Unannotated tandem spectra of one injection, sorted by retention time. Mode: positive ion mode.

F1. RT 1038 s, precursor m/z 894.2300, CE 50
767.4485 100

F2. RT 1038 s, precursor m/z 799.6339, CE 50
648.3457 76
654.3536 100
767.4446 95
798.0694 91

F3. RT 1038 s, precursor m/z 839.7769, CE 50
110.0709 100
120.0811 66
129.1027 39
429.8507 21

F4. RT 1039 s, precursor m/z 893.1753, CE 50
435.1998 40
553.3085 49
654.3647 68
687.3998 49
723.6317 44
767.4377 100
822.0760 45

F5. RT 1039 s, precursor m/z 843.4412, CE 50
467.1881 39
637.3593 51
654.3580 100
749.4553 54
767.4394 68

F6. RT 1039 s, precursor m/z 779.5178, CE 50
1124.3975 89
1234.6528 100

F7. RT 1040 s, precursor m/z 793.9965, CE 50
88.4257 75
135.3949 73
267.5623 83
334.3554 80
595.4961 100

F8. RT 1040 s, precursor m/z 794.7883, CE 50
84.0809 97
110.0713 100
127.6680 77
162.8307 61
166.6452 62

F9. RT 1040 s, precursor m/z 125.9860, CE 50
41.9568 91
42.3603 86
62.5977 99
69.3136 90
124.0217 100

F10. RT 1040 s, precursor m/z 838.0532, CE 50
94.9444 37
110.0714 100
120.0810 73
241.8965 38
344.6677 38

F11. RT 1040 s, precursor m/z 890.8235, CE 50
400.1608 28
441.1934 27
466.2807 21
467.1888 26
484.2824 21
524.2466 33
546.2563 21
553.3060 50
593.3286 20
637.3309 23
654.3572 100
655.3636 32
656.3708 21
693.3822 29
749.4417 20
767.4435 92
768.4497 36
772.4235 28
775.4359 25
795.4028 23
813.4188 24
820.4835 25
860.4711 27
866.5049 48
867.4959 22

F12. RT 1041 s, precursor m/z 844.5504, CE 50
421.7663 48
447.6605 60
491.2232 60
578.0576 47
654.3601 100
670.5877 53

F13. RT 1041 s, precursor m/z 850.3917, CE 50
431.3504 86
646.2580 81
772.4251 100

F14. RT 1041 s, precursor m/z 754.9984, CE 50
110.3520 66
208.1369 59
228.4172 100
280.3313 58

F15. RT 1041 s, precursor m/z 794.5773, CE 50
512.1674 100

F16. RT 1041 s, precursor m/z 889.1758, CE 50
110.0712 100
120.0810 35
129.1022 37
136.0758 16

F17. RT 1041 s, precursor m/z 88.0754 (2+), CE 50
43.0179 24
43.0544 10
49.1761 9
50.7523 9
50.8581 10
55.9705 10
70.0650 56
88.0756 100
92.8971 9
139.1214 9
149.5198 10

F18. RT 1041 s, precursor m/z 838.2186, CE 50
466.8721 100

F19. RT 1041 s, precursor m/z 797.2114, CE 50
466.2805 21
467.1869 37
524.2471 23
538.2200 37
546.2595 19
553.3107 45
554.2913 21
593.3357 22
654.3561 95
655.3597 35
656.3687 27
656.8718 21
664.3553 24
693.3832 24
706.3942 24
749.4431 42
767.4373 100
768.4404 50
769.4463 20
773.4161 20

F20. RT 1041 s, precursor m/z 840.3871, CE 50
696.3515 99
767.4473 100
835.9990 88

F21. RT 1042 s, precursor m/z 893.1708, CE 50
570.3260 56
621.3558 55
654.3601 90
767.4453 100
768.4455 59
795.4243 72
797.9241 61

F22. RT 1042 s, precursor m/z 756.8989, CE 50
538.2233 91
654.3510 100

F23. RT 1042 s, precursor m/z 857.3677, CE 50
516.6625 61
653.1221 64
661.4105 67
713.7794 68
725.9406 86
790.4870 100
812.4391 84

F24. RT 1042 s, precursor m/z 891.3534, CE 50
400.1643 23
412.2166 25
441.1932 31
453.2101 23
467.1852 21
484.2848 23
497.2125 22
508.2976 24
524.2444 31
538.2229 32
553.3072 51
554.2949 25
637.3350 45
642.3633 21
654.3634 100
655.3596 56
656.3666 31
720.4009 21
749.4327 32
767.4366 87
768.4527 50
772.4241 31
773.4264 32
781.4073 23
791.4384 23
813.4282 30
820.4741 40
866.5001 32

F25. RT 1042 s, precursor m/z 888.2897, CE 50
110.0712 100
120.0811 39
129.1027 45
754.9253 20

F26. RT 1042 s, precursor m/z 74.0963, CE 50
46.0651 10
74.0964 100

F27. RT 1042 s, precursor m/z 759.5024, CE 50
654.3575 100

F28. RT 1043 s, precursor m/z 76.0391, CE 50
48.8836 48
76.0393 100

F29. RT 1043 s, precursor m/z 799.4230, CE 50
642.8025 91
654.3630 100

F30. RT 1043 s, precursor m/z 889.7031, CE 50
434.3796 82
457.5101 82
832.0978 90
876.4962 100

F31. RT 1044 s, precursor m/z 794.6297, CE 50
98.3277 86
239.0532 84
261.1660 82
580.4702 100

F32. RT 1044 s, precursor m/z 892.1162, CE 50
484.2816 71
654.3545 100
767.4376 88

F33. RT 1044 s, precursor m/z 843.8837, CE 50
441.4203 40
654.3524 100
772.4166 49

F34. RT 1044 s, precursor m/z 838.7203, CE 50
110.0714 100
115.9697 38
120.0812 60
129.1017 55
136.0755 47
783.6658 47
808.3647 36

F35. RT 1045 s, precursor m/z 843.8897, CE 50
420.1572 71
654.3551 100
767.4507 97

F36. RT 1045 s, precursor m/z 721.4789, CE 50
574.6345 100

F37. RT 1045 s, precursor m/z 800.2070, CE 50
529.3114 100
789.0165 89

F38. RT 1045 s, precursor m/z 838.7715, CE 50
94.1995 36
94.7992 31
110.0713 100
110.1014 34
314.5731 33
401.5956 32
640.4178 39

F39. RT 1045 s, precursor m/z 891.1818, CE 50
441.1961 37
466.2760 25
467.1873 24
484.1795 18
484.2856 30
497.2137 27
524.2500 36
553.3050 33
554.2814 22
637.3365 27
654.3589 93
655.3616 35
656.3590 18
679.3299 18
708.3623 19
714.3643 22
737.3945 20
749.4342 33
767.4407 100
768.4279 27
827.4437 25
829.4480 28
867.5175 35

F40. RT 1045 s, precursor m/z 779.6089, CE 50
1711.9331 100
2008.2339 95

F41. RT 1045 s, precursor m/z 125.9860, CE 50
55.7030 56
61.8648 64
70.5631 52
108.0449 100

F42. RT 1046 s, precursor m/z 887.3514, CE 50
624.0854 100
647.3692 95

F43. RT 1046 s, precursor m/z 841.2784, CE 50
428.2507 20
445.2060 21
466.2763 24
467.1901 38
494.2689 18
497.2119 22
524.2516 20
527.7987 25
538.2241 23
553.3096 54
636.8502 17
637.3354 21
653.3557 18
654.3561 100
655.3610 42
656.3682 40
699.8875 26
714.3574 17
726.3685 19
749.4391 20
750.4352 20
767.4423 83
768.4439 42
772.4238 35
772.9350 18
813.4139 35
820.4995 29
828.4476 20

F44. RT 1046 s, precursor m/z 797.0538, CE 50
425.9205 28
467.1898 36
524.2446 39
553.3126 54
554.2954 33
654.3619 100
655.3629 37
656.3700 36
664.3235 34
671.6283 39
749.4490 62
767.4462 94
775.4291 52
794.4295 48
795.3928 38

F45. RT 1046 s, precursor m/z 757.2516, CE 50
654.3615 100

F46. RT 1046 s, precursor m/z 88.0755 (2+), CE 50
43.0178 17
43.0541 7
49.6287 6
53.0385 6
70.0650 57
71.0493 9
72.9626 6
78.4388 8
83.9296 6
88.0756 100
111.1131 6

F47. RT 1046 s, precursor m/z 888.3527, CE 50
110.0713 100
120.0813 30
340.4177 28
397.7941 29
527.7157 26
571.2117 34
602.9891 29

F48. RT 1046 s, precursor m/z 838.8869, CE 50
110.0715 100
120.0811 45
120.9287 29
129.1024 32
315.7076 35
512.4476 32

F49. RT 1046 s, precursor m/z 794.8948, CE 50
315.3150 94
562.2916 97
576.9084 93
637.4551 100

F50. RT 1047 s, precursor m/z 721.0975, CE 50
911.3547 82
945.2064 88
1094.1943 82
2145.9102 91
2283.1414 100

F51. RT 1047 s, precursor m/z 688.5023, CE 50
84.0812 51
86.0964 97
110.0713 100
145.8717 45
262.9011 44
472.1080 42

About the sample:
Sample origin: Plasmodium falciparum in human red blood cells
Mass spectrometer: Thermo Orbitrap Exploris 240
Time: 8 h
Health: infected
Strain: PfD7-GFP
Material: red blood cells
Treatment: vehicle (DMSO)
This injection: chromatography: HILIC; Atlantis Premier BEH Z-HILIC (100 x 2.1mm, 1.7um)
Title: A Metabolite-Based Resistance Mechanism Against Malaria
